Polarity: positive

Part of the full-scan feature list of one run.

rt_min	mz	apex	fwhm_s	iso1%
7.31	156.972	1.8e1	7	-
7.31	143.964	1.6e1	8	-
7.31	141.966	7.3e1	11	-
7.31	145.930	1.5e1	10	-
7.32	112.961	1.7e1	4	-
7.33	117.936	1.2e1	2	-
7.34	184.993	2.2e1	5	-
7.34	159.962	2.0e1	5	-
7.35	113.967	9.2e1	64	-
7.35	110.021	3.6e1	10	-
7.35	110.512	4.1e0	6	-
7.36	142.979	1.6e1	6	-
7.36	126.960	1.2e1	6	-
7.37	149.955	8.5e0	5	-
7.37	141.963	7.3e1	13	-
7.37	139.996	1.9e1	4	-
7.38	100.511	2.7e1	7	-
7.38	156.967	1.2e1	7	-
7.38	102.089	7.1e0	7	-
7.38	321.902	4.3e0	6	-
7.39	186.961	7.1e1	12	-
7.39	112.524	8.3e0	4	-
7.39	160.998	6.3e0	3	-
7.41	130.012	4.2e0	3	-
7.42	158.010	6.1e0	6	-
7.43	115.966	2.8e1	6	-
7.45	128.954	8.3e1	14	-
7.45	149.038	6.1e0	6	-
7.46	154.995	3.1e1	5	-
7.46	153.984	8.1e0	4	-
7.47	142.974	1.2e1	4	-
7.48	1461.394	6.1e0	5	-
7.49	127.967	7.1e0	4	-
7.50	100.509	2.1e1	11	-
7.50	111.517	1.2e1	5	-
7.50	171.161	4.1e0	4	-
7.51	115.970	3.0e1	4	-
7.51	114.972	1.4e1	5	-
7.52	154.005	3.0e0	5	-
7.53	110.021	2.9e1	8	-
7.53	182.978	1.8e1	3	-
7.54	147.122	2.5e1	6	-
7.54	112.522	9.1e0	3	-
7.55	111.523	1.2e1	7	-
7.56	325.095	1.2e1	5	-
7.56	121.104	1.1e1	4	-
7.56	269.053	3.3e0	5	-
7.57	385.173	7.1e1	6	-
7.57	387.174	5.3e1	6	-
7.57	107.081	4.1e0	3	-
7.59	149.135	5.1e1	6	-
7.59	177.133	3.3e1	5	-
7.59	110.520	5.1e0	5	-
7.61	186.965	5.8e1	5	-
7.61	112.516	8.1e0	4	-
7.61	150.150	6.1e0	5	-
7.61	102.503	4.1e0	5	-
7.63	348.255	1.1e1	3	-
7.64	113.018	8.7e0	3	-
7.64	149.021	5.1e0	4	-
7.65	159.969	1.9e1	4	-
7.65	126.973	6.7e0	4	-
7.65	253.130	4.1e0	3	-
7.66	112.022	3.8e1	7	-
7.66	133.103	2.1e1	6	-
7.66	169.989	2.0e1	12	-
7.66	117.972	8.7e0	4	-
7.67	271.088	6.6e1	6	-
7.67	162.142	4.1e1	3	-
7.67	309.111	1.9e1	5	-
7.68	483.237	6.6e1	4	-
7.68	112.955	1.4e1	6	-
7.69	115.966	2.1e1	6	-
7.69	121.100	1.5e1	3	-
7.70	269.090	9.0e1	5	-
7.70	197.158	6.7e1	5	-
7.70	112.961	2.1e1	9	-
7.70	127.970	8.1e0	5	-
7.70	124.964	5.1e0	6	-
7.71	110.019	3.1e1	8	-
7.71	139.008	9.1e0	5	-
7.72	280.095	2.0e1	3	-
7.72	121.096	1.4e1	3	-
7.72	137.090	3.7e0	4	-
7.73	111.977	2.4e1	6	-
7.73	119.083	1.6e1	3	-
7.74	126.972	1.6e1	3	-
7.74	155.994	4.1e0	4	-
7.75	129.960	4.1e0	6	-
7.75	186.965	6.4e1	10	-
7.75	100.017	5.1e0	4	-
7.75	131.985	4.1e0	3	-
7.75	102.010	3.7e0	5	-
7.76	114.969	1.1e1	7	-
7.77	112.016	5.0e1	7	-
7.77	115.969	2.8e1	7	-
7.78	112.964	1.9e1	6	-
7.78	145.930	9.1e0	4	-
7.80	301.150	3.0e0	3	-
7.81	113.024	7.1e0	5	-
7.84	110.520	6.1e0	5	-
7.85	127.970	5.1e0	6	-
7.86	117.949	8.1e0	6	-
7.87	100.510	2.4e1	11	-
7.87	111.519	1.6e1	6	-
7.91	607.315	4.9e1	7	-
7.91	303.888	1.3e1	5	-
7.91	176.966	6.1e0	4	-
7.91	638.249	7.5e1	8	-
7.91	100.011	7.1e0	5	-
7.92	567.317	9.2e1	8	-
7.92	154.996	3.1e1	7	-
7.93	640.229	1.7e1	4	-
7.94	182.990	2.1e1	5	-
7.94	156.978	1.7e1	5	-
7.95	241.890	2.2e1	5	-
7.95	114.078	1.2e1	6	-
7.96	169.981	3.1e1	6	-
7.96	129.954	8.3e0	6	-
7.96	721.225	4.1e0	4	-
7.97	165.997	1.0e1	6	-
7.97	275.894	7.1e0	4	-
7.97	128.956	9.6e1	30	-
7.97	283.241	2.8e1	6	-
7.98	117.966	1.3e1	5	-
7.99	171.996	2.0e1	2	-
8.00	159.971	2.1e1	4	-
8.01	141.964	8.2e1	30	-
8.01	301.252	3.2e1	4	-
8.01	112.961	1.5e1	5	-
8.02	127.978	1.0e1	4	-
8.02	100.013	7.1e0	3	-
8.03	141.006	1.4e1	7	-
8.03	199.986	7.8e0	5	-
8.05	113.020	1.5e1	7	-
8.07	114.971	1.6e1	5	-
8.07	201.030	7.4e0	6	-
8.08	112.018	6.2e1	6	-
8.08	102.092	8.1e0	3	-
8.08	141.968	9.1e1	4	-
8.08	143.965	2.0e1	4	-
8.09	100.512	2.2e1	3	-
8.10	115.965	3.0e1	8	-
8.10	154.006	5.1e0	5	-
8.11	113.967	9.2e1	38	-
8.11	100.506	2.4e1	8	-
8.11	420.785	4.1e0	4	-
8.11	393.277	2.0e0	4	-
8.13	129.951	6.1e0	4	-
8.14	156.985	1.3e1	4	-
8.14	144.984	1.0e1	11	-
8.14	260.869	7.9e0	5	-
8.14	101.070	7.1e0	2	-
8.15	102.089	5.9e0	6	-
8.15	304.887	5.1e0	6	-
8.16	113.012	9.3e0	5	-
8.16	127.971	6.1e0	4	-
8.17	204.980	6.1e0	3	-
8.18	110.517	7.1e0	3	-
8.18	321.876	3.2e0	4	-
8.19	110.019	4.5e1	40	-
8.19	159.965	1.8e1	4	-
8.19	156.969	1.8e1	7	-
8.19	303.898	1.2e1	3	-
8.19	114.077	9.7e0	4	-
8.19	115.970	2.9e1	5	-
8.19	145.928	1.9e1	3	-
8.21	154.995	3.4e1	4	-
8.22	112.018	6.0e1	22	-
8.23	153.010	8.1e0	4	-
8.24	159.971	2.0e1	4	-
8.24	128.957	8.8e1	5	-
8.24	130.971	8.7e1	25	-
8.24	321.911	4.1e0	3	-
8.24	147.068	4.1e0	3	-
8.25	375.791	3.0e0	4	-
8.26	115.966	2.6e1	12	-
8.26	143.959	1.6e1	5	-
8.27	127.977	7.1e0	6	-
8.28	111.984	3.6e1	6	-
8.28	228.207	2.5e1	3	-
8.28	142.983	1.0e1	5	-
8.28	170.990	4.6e0	4	-
8.29	241.891	2.6e1	7	-
8.30	186.961	7.2e1	20	-
8.30	112.961	1.8e1	3	-
8.30	245.857	5.1e0	3	-
8.31	293.242	2.0e0	2	-
8.35	111.981	3.5e1	7	-
8.35	258.899	2.3e1	7	-
8.35	114.078	8.1e0	3	-
8.36	137.977	1.2e1	3	-
8.36	109.102	2.6e0	4	-
8.37	161.979	3.0e0	4	-
8.40	275.899	6.1e0	5	-
8.40	619.241	3.0e0	5	-
8.41	110.521	8.1e0	6	-
8.41	185.994	6.1e0	4	-
8.41	186.966	6.4e1	6	-
8.41	114.075	8.1e0	4	-
8.42	605.288	5.2e0	4	-
8.43	141.965	8.9e1	24	-
8.43	132.979	2.0e0	4	-
8.44	117.933	1.3e1	3	-
8.44	112.517	1.1e1	4	-
8.44	223.981	4.1e0	6	-
8.46	126.968	1.3e1	5	-
8.46	130.008	3.0e0	5	-
8.46	256.925	1.0e1	6	-
8.48	142.992	8.1e0	7	-
8.48	109.011	2.0e0	5	-
8.49	114.969	1.4e1	7	-
8.49	146.967	5.8e0	4	-
8.49	100.964	4.1e0	3	-
8.50	131.936	1.1e1	5	-
8.51	147.965	6.1e0	6	-
8.52	100.509	2.8e1	28	-
8.52	139.988	2.9e1	6	-
8.52	115.960	2.5e1	4	-
8.53	102.513	4.1e0	6	-
8.53	119.966	3.0e0	4	-
8.54	549.338	2.0e0	2	-
8.55	140.964	1.1e1	5	-
8.56	154.995	3.5e1	5	-
8.56	282.887	4.5e0	6	-
8.57	128.954	8.5e1	26	-
8.57	156.987	1.9e1	4	-
8.57	339.871	2.0e0	4	-
8.57	139.031	8.2e0	4	-
8.57	284.902	6.1e0	3	-
8.58	137.989	1.5e1	5	-
8.58	259.886	5.1e0	5	-
8.59	165.996	8.1e0	6	-
8.59	110.516	5.8e0	5	-
8.59	139.958	5.7e0	4	-
8.59	218.865	2.0e0	3	-
8.60	111.516	1.5e1	8	-
8.60	140.999	1.2e1	4	-
8.60	127.962	1.0e1	4	-
8.61	165.991	1.4e1	4	-
8.61	121.979	2.0e0	6	-
8.62	110.019	4.6e1	12	-
8.62	154.997	3.6e1	6	-
8.62	129.053	5.1e0	4	-
8.63	141.964	8.6e1	6	-
8.63	182.980	2.3e1	6	-
8.63	313.273	7.2e0	4	-
8.63	102.507	5.5e0	4	-
8.63	239.882	4.1e0	4	-
8.63	175.061	2.0e0	4	-
8.63	484.785	2.0e0	4	-
8.63	130.970	9.0e1	38	-
8.63	139.997	2.2e1	4	-
8.63	114.968	1.2e1	8	-
8.66	258.885	1.9e1	9	-
8.66	117.961	9.3e0	3	-
8.66	176.976	9.1e0	4	-
8.67	111.523	2.1e1	9	-
8.68	145.965	1.2e1	4	-
8.68	112.962	1.9e1	9	-
8.68	111.897	2.0e0	5	-
8.69	127.975	7.8e0	5	-
8.69	243.885	7.1e0	5	-
8.69	113.062	7.1e0	3	-
8.69	101.506	6.1e0	4	-
8.70	113.020	1.0e1	8	-
8.70	110.521	8.6e0	4	-
8.70	204.963	4.1e0	7	-
8.71	125.965	6.1e0	3	-
8.72	428.832	2.0e0	4	-
8.73	139.989	3.2e1	4	-
8.73	112.513	1.2e1	20	-
8.73	253.932	5.1e0	3	-
8.73	270.886	5.1e0	5	-
8.74	186.965	7.0e1	6	-
8.74	141.003	1.7e1	3	-
8.74	111.519	1.6e1	6	-
8.74	485.256	3.0e0	4	-
8.75	102.514	4.1e0	3	-
8.76	143.972	2.0e1	3	-
8.76	159.966	1.6e1	5	-
8.76	117.938	1.3e1	6	-
8.76	131.938	4.1e0	4	-
8.77	126.952	1.0e1	5	-
8.78	101.014	4.1e0	3	-
8.78	234.894	2.0e0	5	-
8.79	100.012	1.4e1	6	-
8.79	140.959	1.0e1	6	-
8.80	112.016	6.6e1	22	-
8.80	110.017	4.0e1	5	-
8.80	154.006	7.1e0	6	-
8.82	239.884	8.1e0	5	-
8.82	277.174	3.0e0	4	-
8.82	111.328	2.0e0	4	-
8.83	141.964	7.9e1	6	-
8.83	115.966	2.7e1	5	-
8.83	114.980	1.3e1	6	-
8.83	107.094	2.0e0	5	-
8.84	100.016	9.1e0	3	-
8.84	102.126	3.0e0	3	-
8.85	112.519	8.1e0	3	-
8.85	124.958	7.2e0	5	-
8.85	101.504	4.1e0	7	-
8.85	110.021	3.6e1	4	-
8.85	143.963	2.8e1	4	-
8.85	108.961	2.0e0	3	-
8.86	113.014	1.3e1	14	-
8.86	276.205	3.0e0	4	-
8.88	141.963	7.3e1	5	-
8.88	169.985	3.3e1	4	-
8.88	100.510	3.0e1	15	-
8.89	149.959	1.4e1	3	-
8.90	127.970	9.3e0	7	-
8.90	101.073	9.1e0	4	-
8.90	113.968	8.9e1	6	-
8.90	313.293	7.1e0	4	-
8.92	117.971	1.0e1	4	-
8.93	101.008	6.1e0	7	-
8.94	100.009	7.1e0	7	-
8.95	112.018	7.1e1	22	-
8.95	102.091	1.0e1	4	-
8.96	241.889	3.0e1	4	-
8.96	110.517	6.7e0	13	-
8.97	127.969	8.9e0	5	-
8.99	186.960	6.7e1	4	-
9.00	113.968	8.9e1	9	-
9.01	350.258	3.0e0	7	-
9.01	184.990	2.6e1	5	-
9.01	112.523	1.5e1	3	-
9.02	139.994	3.7e1	4	-
9.02	466.215	2.4e1	3	-
9.02	143.974	1.8e1	5	-
9.03	163.101	3.0e0	5	-
9.04	267.124	4.1e1	3	-
9.04	156.983	2.1e1	5	-
9.04	377.147	8.1e0	3	-
9.05	281.111	2.0e1	2	-
9.05	111.528	1.8e1	6	-
9.06	105.073	9.1e1	12	-
9.06	404.213	6.8e1	12	-
9.06	433.246	4.4e1	6	-
9.06	121.070	5.3e1	3	-
9.06	410.156	5.0e1	6	-
9.06	142.988	1.4e1	3	-
9.06	116.972	5.1e0	3	-
9.08	112.962	3.1e1	6	-
9.08	106.069	9.9e0	3	-
9.08	313.258	4.1e0	3	-
9.09	128.957	7.8e1	16	-
9.09	236.944	9.1e0	4	-
9.09	796.322	6.1e0	4	-
9.11	126.965	1.4e1	5	-
9.12	425.153	2.5e1	4	-
9.12	184.986	2.4e1	4	-
9.12	168.006	7.1e0	5	-
9.15	113.966	8.8e1	5	-
9.15	110.021	3.4e1	7	-
9.16	487.113	1.5e1	5	-
9.16	112.522	1.4e1	4	-
9.17	145.936	1.5e1	5	-
9.17	419.228	6.6e1	11	-
9.17	172.002	2.1e1	8	-
9.17	420.216	1.2e1	4	-
9.17	156.970	1.1e1	5	-
9.17	110.524	3.6e0	4	-
9.17	183.983	3.0e0	4	-
9.18	121.067	4.9e1	6	-
9.18	466.231	3.7e1	6	-
9.18	176.971	8.3e0	9	-
9.19	795.350	1.4e1	4	-
9.21	113.015	2.2e1	11	-
9.21	100.011	9.1e0	4	-
9.22	111.981	3.5e1	6	-
9.22	114.972	1.4e1	3	-
9.23	142.975	1.0e1	4	-
9.24	130.968	7.0e1	10	-
9.24	126.968	1.4e1	5	-
9.25	100.509	3.1e1	14	-
9.26	128.953	7.6e1	8	-
9.26	141.959	6.8e1	4	-
9.26	110.018	3.8e1	8	-
9.27	113.967	8.5e1	33	-
9.27	101.005	7.0e0	9	-
9.27	101.055	3.0e0	3	-
9.28	149.961	1.3e1	7	-
9.28	102.090	1.1e1	4	-
9.28	140.993	2.0e1	3	-
9.28	303.892	1.6e1	4	-
9.28	285.947	3.0e0	4	-
9.30	141.964	8.6e1	6	-
9.30	392.260	2.0e0	5	-
9.31	130.972	7.7e1	13	-
9.31	781.553	2.0e0	4	-
9.32	143.962	2.4e1	3	-
9.32	159.970	2.0e1	4	-
9.33	102.508	8.1e0	4	-
9.34	169.986	3.0e1	5	-
9.34	138.966	5.1e0	7	-
9.34	148.978	5.5e0	4	-
9.34	100.960	2.0e0	4	-
